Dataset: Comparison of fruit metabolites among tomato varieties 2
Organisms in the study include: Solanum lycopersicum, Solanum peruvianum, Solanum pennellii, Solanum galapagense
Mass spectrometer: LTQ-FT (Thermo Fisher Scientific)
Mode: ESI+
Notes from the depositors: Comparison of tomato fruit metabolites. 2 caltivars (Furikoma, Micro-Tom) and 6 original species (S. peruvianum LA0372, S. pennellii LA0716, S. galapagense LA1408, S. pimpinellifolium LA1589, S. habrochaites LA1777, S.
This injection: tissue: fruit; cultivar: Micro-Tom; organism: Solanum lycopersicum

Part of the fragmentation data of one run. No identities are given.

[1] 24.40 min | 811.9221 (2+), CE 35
666.5866 21
680.1793 29
680.9267 59
723.5461 18
736.9013 66
737.5456 100
788.8055 26
794.1006 11
1165.5042 14
1166.4919 16

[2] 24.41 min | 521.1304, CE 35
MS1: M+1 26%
153.0841 5
273.0823 100
297.1653 2
315.0927 3
339.1658 2
381.1461 3
383.1526 2
401.0363 2
484.9998 2
503.1801 4

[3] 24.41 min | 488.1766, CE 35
178.1469 51
239.8864 49
282.0663 100
288.1135 30
347.9987 74
434.0244 61
451.5094 45
452.1747 30
470.0826 58
479.5262 25

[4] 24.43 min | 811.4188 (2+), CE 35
666.2718 17
680.2606 54
680.9996 18
722.6992 13
736.7621 100
737.5876 34
788.5427 24
1164.6610 10
1165.5543 20
1222.5112 10

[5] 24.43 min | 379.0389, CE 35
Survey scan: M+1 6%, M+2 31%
309.9897 32
310.9774 100

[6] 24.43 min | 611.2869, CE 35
195.0875 14
367.2357 14
397.2209 36
398.2585 58
399.2282 90
438.2800 13
448.1841 22
449.1777 67
450.2457 100
579.4345 37

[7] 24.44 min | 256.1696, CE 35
167.0975 100
210.1922 2
228.0389 2
238.0627 1

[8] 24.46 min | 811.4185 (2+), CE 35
666.2487 14
680.3624 64
722.9703 16
736.7745 100
737.4468 33
788.5491 24
793.8254 8
1066.4666 8
1165.4692 18
1222.5450 8

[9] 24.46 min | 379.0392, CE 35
309.9117 29
310.9346 100

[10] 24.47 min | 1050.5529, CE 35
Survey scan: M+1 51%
414.4390 4
432.4436 5
576.4120 7
594.4064 10
738.5416 5
756.3657 8
888.4932 12
900.5184 12
918.4369 100
1032.4976 31

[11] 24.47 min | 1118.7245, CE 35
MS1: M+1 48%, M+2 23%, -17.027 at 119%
458.9764 18
501.0972 21
591.0819 40
627.5038 21
798.4254 16
894.2412 61
956.4371 100
999.8845 32
1053.4702 48
1099.7225 77

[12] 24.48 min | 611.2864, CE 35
195.0169 13
367.3107 12
397.1955 34
398.1838 63
399.2381 74
438.3312 9
448.1500 16
449.1608 62
450.2087 100
579.1656 49

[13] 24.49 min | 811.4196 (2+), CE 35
666.1923 9
680.1799 35
680.8940 14
722.7997 11
736.8984 100
737.9031 7
788.4841 13
1164.4915 8
1165.5295 17
1222.5278 7

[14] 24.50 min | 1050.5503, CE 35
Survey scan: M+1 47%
414.4570 3
432.4140 5
576.3937 5
594.4399 10
738.4589 5
756.4647 7
888.4299 12
900.4714 14
918.4586 100
1032.4681 33

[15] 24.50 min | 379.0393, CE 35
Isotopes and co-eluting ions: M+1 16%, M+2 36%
310.1240 37
311.0297 100

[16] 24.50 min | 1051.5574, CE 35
577.5106 5
594.4316 5
595.4652 7
739.5622 4
757.4556 6
889.5131 10
901.4954 11
918.5845 16
919.4652 100
1033.4597 38

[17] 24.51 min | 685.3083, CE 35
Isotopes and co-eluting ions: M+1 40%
275.0794 43
308.1840 29
349.1965 27
406.3554 17
419.2468 21
478.7514 19
523.2823 100
641.2162 89
649.1732 73
667.2667 59

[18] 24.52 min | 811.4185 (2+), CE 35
666.2659 14
680.2677 56
680.9807 19
722.9668 16
736.7770 100
737.4437 39
788.5445 29
1066.4585 10
1165.5166 18
1222.4954 9

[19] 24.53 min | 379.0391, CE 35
309.9992 30
310.9712 100

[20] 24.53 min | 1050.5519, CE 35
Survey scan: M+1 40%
414.3664 3
432.4193 3
576.4749 4
594.4727 9
738.4155 5
756.4246 7
888.5356 12
900.5259 11
918.4041 100
1032.5518 28

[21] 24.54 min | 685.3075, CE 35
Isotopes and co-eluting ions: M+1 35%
267.1876 16
275.2930 25
308.0316 21
433.1840 17
523.1376 46
567.2474 34
613.0107 37
649.3425 33
653.2822 37
667.2527 100

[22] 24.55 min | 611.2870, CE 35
195.0617 10
367.2811 10
397.2441 33
398.2804 55
399.2295 80
438.1668 13
448.1640 17
449.2122 61
450.1799 100
579.2900 41

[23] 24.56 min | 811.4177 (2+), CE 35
666.2106 13
679.8087 9
680.4926 53
722.7744 13
728.0485 10
736.7614 100
737.4678 37
788.2790 18
793.5991 10
1165.4895 19

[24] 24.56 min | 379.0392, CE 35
310.0282 39
310.9682 100

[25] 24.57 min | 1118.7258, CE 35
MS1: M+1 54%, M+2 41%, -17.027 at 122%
480.0866 11
647.6139 14
776.2488 29
791.6099 16
833.1459 17
895.1251 12
954.9802 12
956.3387 100
1086.3845 16
1100.2308 13

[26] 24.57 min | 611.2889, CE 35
195.1050 13
370.2821 12
397.2321 36
398.2465 66
399.2313 93
438.1509 16
448.1972 23
449.2031 68
450.1668 100
579.2480 46

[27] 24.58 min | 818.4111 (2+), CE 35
680.0068 62
722.8134 13
736.2337 42
736.8443 28
778.0461 61
786.5780 100
1065.4109 24
1164.4519 47
1165.5990 19
1221.5891 13

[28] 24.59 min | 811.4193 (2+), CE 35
666.1418 13
680.1609 36
680.9759 17
722.7711 9
736.3743 13
736.9777 100
788.2851 13
788.9860 9
1164.6963 8
1165.5294 17

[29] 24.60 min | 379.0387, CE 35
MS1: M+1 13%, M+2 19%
310.0412 40
310.9548 100

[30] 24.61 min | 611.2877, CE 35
195.0973 13
367.2303 9
397.2180 31
398.2339 62
399.1863 83
438.2023 11
448.1927 17
449.1931 56
450.2855 100
579.2670 44

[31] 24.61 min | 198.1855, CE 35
69.0356 43
82.9875 100
93.1027 36
95.1152 46
97.1018 80
100.1326 38
107.1058 58
111.1075 29
114.0880 44
121.1180 49

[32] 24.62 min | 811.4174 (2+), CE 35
666.2715 15
680.2161 48
681.0266 17
723.0140 13
736.8399 100
737.5380 28
788.4896 22
793.6913 12
1165.5208 21
1222.4810 8

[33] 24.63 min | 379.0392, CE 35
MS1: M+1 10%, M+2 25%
309.9147 30
310.9040 100

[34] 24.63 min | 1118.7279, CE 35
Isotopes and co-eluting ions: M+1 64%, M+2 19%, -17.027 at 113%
636.9957 35
737.2972 33
776.1688 43
809.1649 39
816.3802 43
836.5061 52
938.2134 100
989.6525 41
1081.2925 37
1100.2739 60

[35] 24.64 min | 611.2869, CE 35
195.1900 13
367.2499 12
397.2292 37
398.2290 69
399.2278 91
438.2487 14
448.1422 14
449.1879 67
450.1894 100
579.2737 45

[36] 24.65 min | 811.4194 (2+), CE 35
666.2513 11
680.3716 63
722.7859 12
736.7797 100
737.4969 31
788.2659 15
793.8601 10
1164.5311 11
1165.5359 18
1222.4773 9

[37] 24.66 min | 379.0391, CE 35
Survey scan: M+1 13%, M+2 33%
309.9934 31
310.9825 100

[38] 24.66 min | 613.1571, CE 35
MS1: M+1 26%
324.8726 23
331.0127 37
398.2783 33
399.2297 32
400.3462 29
448.2266 100
450.2770 54
451.2225 56
580.2291 22
595.1263 83

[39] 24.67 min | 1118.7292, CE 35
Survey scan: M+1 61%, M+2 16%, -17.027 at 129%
534.1415 18
682.2488 15
778.1622 39
786.5023 14
809.3850 32
891.2397 53
938.1812 31
956.7153 16
1074.0791 16
1100.4447 100

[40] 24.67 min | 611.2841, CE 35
195.0345 12
367.2852 11
370.2809 11
397.2438 34
398.2698 59
399.2429 84
448.2780 22
449.2297 57
450.2323 100
579.3525 42

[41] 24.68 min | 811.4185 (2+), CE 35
666.1396 11
680.3257 45
722.7707 12
728.0784 7
736.9321 100
788.2824 12
788.9815 7
793.6237 9
1164.6074 8
1165.4690 12

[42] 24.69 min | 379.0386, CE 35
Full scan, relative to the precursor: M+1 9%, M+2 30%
310.0262 36
310.9797 100

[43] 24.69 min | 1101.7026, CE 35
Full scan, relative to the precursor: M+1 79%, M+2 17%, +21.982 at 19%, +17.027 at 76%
486.2792 26
608.4130 18
647.3524 21
648.3322 33
665.2665 76
666.3291 100
892.3796 13
971.4413 13
1044.2869 32
1084.4382 52

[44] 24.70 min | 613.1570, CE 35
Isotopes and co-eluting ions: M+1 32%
324.9514 18
331.1439 13
398.4170 16
399.4721 21
400.3914 18
448.1947 100
450.3563 21
451.2474 37
594.8278 45
595.4336 17

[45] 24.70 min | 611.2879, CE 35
196.1427 11
397.2807 37
398.3113 72
399.2789 90
437.1586 11
438.1000 11
448.2395 21
449.2023 68
450.2094 100
579.2855 46

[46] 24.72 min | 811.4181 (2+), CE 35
666.2781 9
680.2180 39
680.9896 11
723.0031 11
728.2008 6
736.9321 100
788.3163 10
789.0311 7
1165.4963 13
1222.5387 7

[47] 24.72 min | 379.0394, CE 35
310.0060 28
310.9904 100

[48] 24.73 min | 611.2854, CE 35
195.0519 13
366.1591 9
367.2498 10
397.2808 35
398.2277 60
399.2242 72
448.3094 17
449.2192 65
450.2036 100
579.3194 45

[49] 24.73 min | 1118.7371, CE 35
690.2540 15
883.6373 40
921.5376 25
956.1160 24
957.5061 100
959.6403 22
972.3077 19
1057.4929 19
1087.2856 81
1101.1625 64

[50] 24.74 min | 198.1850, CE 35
72.0873 18
79.0261 18
81.0612 41
83.0147 100
93.1167 35
97.0121 86
114.1166 25
121.0469 44
125.1070 19
128.1668 28

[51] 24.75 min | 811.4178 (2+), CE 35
666.2388 13
680.2507 50
680.9813 16
722.8508 13
736.7841 100
737.5767 40
788.5308 22
793.6819 8
1164.5667 9
1165.5076 18

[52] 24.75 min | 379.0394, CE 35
310.0078 32
310.9796 100

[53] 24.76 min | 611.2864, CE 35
367.3128 10
397.2415 31
398.2252 63
399.3283 80
437.1910 11
438.2807 16
448.2576 22
449.2670 63
450.2242 100
579.3070 40

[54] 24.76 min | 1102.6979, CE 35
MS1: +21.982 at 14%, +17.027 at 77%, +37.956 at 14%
485.3378 23
486.3253 22
487.3340 12
647.4120 21
648.3287 34
665.3267 81
666.3823 100
970.9171 9
1044.2736 32
1084.5508 55

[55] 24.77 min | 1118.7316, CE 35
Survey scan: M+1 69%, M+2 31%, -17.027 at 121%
469.5725 50
473.2806 24
708.0053 86
727.1635 66
924.2860 66
956.5021 100
972.6418 33
1075.3960 17
1082.4099 81
1100.3607 62

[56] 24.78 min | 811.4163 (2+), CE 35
666.3738 9
680.3721 47
722.8320 13
728.1939 7
736.9455 100
788.5074 14
793.6712 10
1164.4635 6
1165.4626 13
1222.5743 6

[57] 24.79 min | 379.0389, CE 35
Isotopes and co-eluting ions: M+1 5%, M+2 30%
309.9252 29
311.0185 100

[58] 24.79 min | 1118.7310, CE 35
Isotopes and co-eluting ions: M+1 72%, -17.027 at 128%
490.5548 18
640.4829 49
742.0770 17
744.1624 17
795.7985 40
809.6340 37
956.1415 100
988.1648 71
1086.4424 62
1100.4208 46

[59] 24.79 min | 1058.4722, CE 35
422.3269 5
440.3613 100
441.0439 1
602.4119 27
731.2332 3
734.3816 3
764.4451 4
798.3795 1
926.2174 7
1003.8070 3

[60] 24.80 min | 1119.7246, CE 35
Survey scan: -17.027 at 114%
339.9978 20
483.5735 22
749.0828 35
759.7638 30
937.1714 43
957.3822 62
1083.5833 14
1089.7324 27
1098.5458 100
1101.9988 65

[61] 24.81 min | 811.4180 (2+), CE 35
666.2963 18
680.3099 53
681.0486 14
722.8228 17
736.7622 100
737.4713 38
788.5189 22
1164.5161 10
1165.5425 21
1222.5278 11

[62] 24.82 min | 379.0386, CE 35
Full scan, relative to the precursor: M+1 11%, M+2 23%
309.9910 31
310.9905 100

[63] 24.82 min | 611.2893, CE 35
195.0821 15
367.2639 10
397.1942 38
398.2033 57
399.2335 90
438.2287 10
448.2206 17
449.2136 60
450.2169 100
579.2902 40

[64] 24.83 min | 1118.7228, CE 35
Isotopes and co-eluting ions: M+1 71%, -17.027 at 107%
459.3257 24
570.0923 38
728.9137 39
845.4243 18
890.2770 15
937.0691 22
955.7615 21
1027.3175 100
1082.4529 38
1100.4045 42

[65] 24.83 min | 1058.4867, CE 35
440.4163 100
555.4253 4
569.0754 3
602.3970 33
655.4378 5
850.0710 2
895.9840 9
896.6309 3
926.6335 10
995.6890 2

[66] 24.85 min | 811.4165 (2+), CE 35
666.1899 9
680.4017 60
723.0072 13
736.7922 100
737.4760 32
788.4911 16
793.7332 7
1066.4686 8
1165.5288 18
1222.4689 7

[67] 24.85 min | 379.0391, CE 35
309.9501 33
310.9526 100

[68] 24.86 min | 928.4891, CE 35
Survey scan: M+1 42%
516.3723 2
584.2750 2
602.1006 1
619.4040 32
730.3459 3
748.2740 71
766.2673 19
781.2229 5
892.4051 4
910.3084 100

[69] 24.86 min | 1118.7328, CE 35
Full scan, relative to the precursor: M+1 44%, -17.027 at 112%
630.9465 56
638.1294 86
665.5164 41
870.1560 100
938.4612 80
955.5300 94
956.1771 66
1047.9729 54
1080.5791 66
1100.4775 76

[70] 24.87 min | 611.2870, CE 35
195.0076 12
367.2532 12
397.2509 36
398.2224 71
399.2556 83
438.2011 10
448.1591 16
449.1989 58
450.1986 100
579.3174 48

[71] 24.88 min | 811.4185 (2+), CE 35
666.4954 10
679.8952 12
680.5579 38
722.7990 8
736.9320 100
788.3334 14
789.0064 8
793.9820 6
1165.4397 15
1222.4919 6

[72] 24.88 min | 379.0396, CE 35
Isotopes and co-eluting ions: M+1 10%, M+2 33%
309.9669 33
310.9447 100

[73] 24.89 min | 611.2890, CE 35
195.0360 11
367.2346 10
397.2528 35
398.2534 58
399.2258 75
438.2509 13
448.1840 16
449.1893 62
450.2043 100
579.3633 42

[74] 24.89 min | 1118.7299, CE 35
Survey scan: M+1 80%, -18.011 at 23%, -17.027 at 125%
535.8115 30
569.2727 37
690.2409 38
794.2852 74
827.3254 32
956.6917 41
968.5657 100
971.1448 40
1083.4956 26
1086.2510 64

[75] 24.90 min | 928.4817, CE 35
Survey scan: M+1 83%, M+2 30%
441.0906 3
584.1190 2
619.4148 31
730.4460 2
748.3154 71
763.3561 2
766.3472 21
781.1827 2
892.4781 4
910.2779 100

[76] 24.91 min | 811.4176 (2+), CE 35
666.3334 15
680.2407 46
681.0043 16
723.0021 17
736.7582 100
737.4949 32
788.5048 26
793.6740 12
1164.6772 10
1165.5239 16

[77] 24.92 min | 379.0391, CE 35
309.9527 29
310.9518 100

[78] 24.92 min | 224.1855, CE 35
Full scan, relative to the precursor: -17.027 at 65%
178.2059 2
183.0217 17
197.0092 1
200.9625 1
206.1655 5
207.0835 100
208.1466 13

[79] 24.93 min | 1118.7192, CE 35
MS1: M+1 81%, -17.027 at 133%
592.6733 36
668.3019 46
794.2334 77
795.6696 78
955.2454 67
956.0797 48
976.2028 100
989.7219 44
1030.3282 86
1100.8826 60

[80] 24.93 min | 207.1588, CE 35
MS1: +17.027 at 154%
89.0290 22
101.1118 2
107.0713 1
119.1036 2
133.0777 54
145.0848 30
151.0098 100
189.0935 2

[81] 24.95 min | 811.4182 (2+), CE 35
666.2859 15
680.2498 51
681.0084 14
722.9958 17
736.3736 22
737.0741 100
788.5715 22
793.6125 10
1165.5173 17
1222.5256 12

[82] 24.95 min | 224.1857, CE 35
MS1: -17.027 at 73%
183.0217 5
207.0773 100
208.1639 4

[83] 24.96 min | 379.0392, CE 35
310.0077 28
311.0118 100

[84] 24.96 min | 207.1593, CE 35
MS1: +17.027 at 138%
101.0878 2
107.1348 1
133.0494 53
145.1307 32
151.0937 100
189.0586 2

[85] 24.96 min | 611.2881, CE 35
195.1165 13
367.2211 10
397.2703 27
398.2686 61
399.2366 91
438.1118 11
448.2390 23
449.2443 76
450.2094 100
579.2939 38

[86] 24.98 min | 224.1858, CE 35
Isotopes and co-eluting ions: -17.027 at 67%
183.0356 2
207.0700 100
208.1422 2

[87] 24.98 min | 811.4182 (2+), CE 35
666.2456 10
680.3771 52
722.9842 17
736.7753 100
737.4688 37
788.7062 24
1066.5250 6
1164.6917 7
1165.5431 17
1222.5869 8

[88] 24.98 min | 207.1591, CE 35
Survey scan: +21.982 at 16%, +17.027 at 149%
89.1233 21
101.0838 2
107.0789 1
119.0293 1
133.0629 50
145.1630 32
151.0755 100
189.1242 1

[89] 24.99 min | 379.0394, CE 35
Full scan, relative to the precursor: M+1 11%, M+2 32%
310.0027 30
310.9888 100

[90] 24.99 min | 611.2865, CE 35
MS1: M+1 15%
367.2704 12
397.3145 31
398.2753 62
399.3546 79
438.2719 14
448.3276 16
449.2739 56
450.2268 100
579.2905 35
593.3063 11

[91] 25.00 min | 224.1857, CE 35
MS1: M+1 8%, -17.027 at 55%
182.8743 2
207.0904 100

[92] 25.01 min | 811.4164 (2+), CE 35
666.2003 13
680.2281 53
681.0370 16
723.0191 13
736.7697 100
737.4956 28
788.6289 28
794.0593 10
1164.3674 8
1165.5104 18

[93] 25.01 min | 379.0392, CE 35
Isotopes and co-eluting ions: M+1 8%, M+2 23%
309.9511 30
310.9766 100

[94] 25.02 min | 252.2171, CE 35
207.1011 100

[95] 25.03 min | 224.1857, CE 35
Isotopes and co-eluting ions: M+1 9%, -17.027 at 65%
183.0203 1
207.0579 100
208.0191 2

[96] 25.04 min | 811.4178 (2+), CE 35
666.3707 13
680.3615 54
722.8174 13
736.8201 100
737.5368 26
788.5170 20
793.5977 8
1164.5754 8
1165.5509 17
1222.5275 8

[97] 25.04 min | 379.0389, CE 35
309.9200 30
310.9279 100

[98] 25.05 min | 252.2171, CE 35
150.9288 1
207.1471 100
211.4385 2

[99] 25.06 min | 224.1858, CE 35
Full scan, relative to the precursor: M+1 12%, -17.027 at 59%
161.0267 2
207.0803 100
208.1779 2

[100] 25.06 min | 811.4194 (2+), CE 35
666.2686 11
679.8229 12
680.4693 55
722.9227 18
736.7724 100
737.4814 32
788.5058 26
1164.4657 9
1165.4802 24
1222.4866 9

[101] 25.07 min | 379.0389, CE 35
309.9083 31
310.9167 100

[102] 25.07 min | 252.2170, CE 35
207.0782 100
233.9483 2

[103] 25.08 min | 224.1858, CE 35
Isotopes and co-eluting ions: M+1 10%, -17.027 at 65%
160.9191 2
183.0485 2
193.1437 1
207.0591 100
208.1124 2

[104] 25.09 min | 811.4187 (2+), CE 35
666.3579 8
680.2373 40
680.9916 12
722.7316 11
736.9188 100
788.3105 13
789.0062 7
793.6470 8
1164.8003 8
1165.5933 12

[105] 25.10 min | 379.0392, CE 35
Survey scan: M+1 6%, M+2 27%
309.9144 30
310.9572 100

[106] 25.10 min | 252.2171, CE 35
151.0497 1
195.0940 1
207.1324 100
234.1608 3

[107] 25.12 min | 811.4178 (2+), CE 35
666.1723 9
680.2099 38
680.9333 18
722.8583 7
736.9057 100
788.4658 20
794.0364 7
1164.4998 7
1165.5120 18
1222.4885 7

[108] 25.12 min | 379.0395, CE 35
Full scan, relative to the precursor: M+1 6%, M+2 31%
310.0140 30
310.9896 100

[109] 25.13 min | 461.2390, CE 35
195.1149 23
285.0756 20
297.3056 30
340.1256 62
416.1878 31
425.1670 28
442.9545 100
444.6962 49
451.8656 41
452.5211 29

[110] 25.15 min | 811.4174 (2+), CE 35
666.1721 11
680.1823 46
680.9450 17
722.8253 11
736.7591 100
737.4450 31
788.2928 19
793.4931 11
1165.5020 20
1222.5295 9

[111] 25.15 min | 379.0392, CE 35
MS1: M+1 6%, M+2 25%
310.1449 42
311.0198 100

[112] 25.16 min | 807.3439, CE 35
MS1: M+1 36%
613.2637 38
645.1651 58
652.3205 9
666.3053 6
684.2788 9
731.3526 8
739.1549 8
757.1832 61
775.1440 100
789.1838 42

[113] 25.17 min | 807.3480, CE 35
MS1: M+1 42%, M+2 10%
613.2372 48
645.1570 62
652.2734 11
666.1854 4
684.1450 10
731.1213 6
739.2761 9
757.1907 54
775.2330 100
789.1539 40

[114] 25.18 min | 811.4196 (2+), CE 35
666.5247 15
680.3630 72
723.2090 16
736.7891 100
737.4617 35
788.5154 26
1066.4205 8
1164.4836 9
1165.4978 21
1222.5920 7

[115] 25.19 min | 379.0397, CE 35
309.9884 32
311.0547 100

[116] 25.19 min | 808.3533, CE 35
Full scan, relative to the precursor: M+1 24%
613.3475 10
614.2667 48
645.3393 14
646.2950 71
685.1620 10
740.1329 10
757.5325 9
758.1844 47
776.1813 100
790.2346 38

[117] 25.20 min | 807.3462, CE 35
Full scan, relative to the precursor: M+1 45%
521.9578 5
613.1595 65
645.1921 72
652.4016 5
684.2413 12
731.1425 5
739.3137 5
757.2526 48
775.1193 100
789.1626 33

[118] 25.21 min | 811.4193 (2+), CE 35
666.3156 9
680.2491 43
680.9378 10
723.0178 11
736.9193 100
788.4906 19
793.6630 10
1164.6343 6
1165.5665 14
1222.4889 6
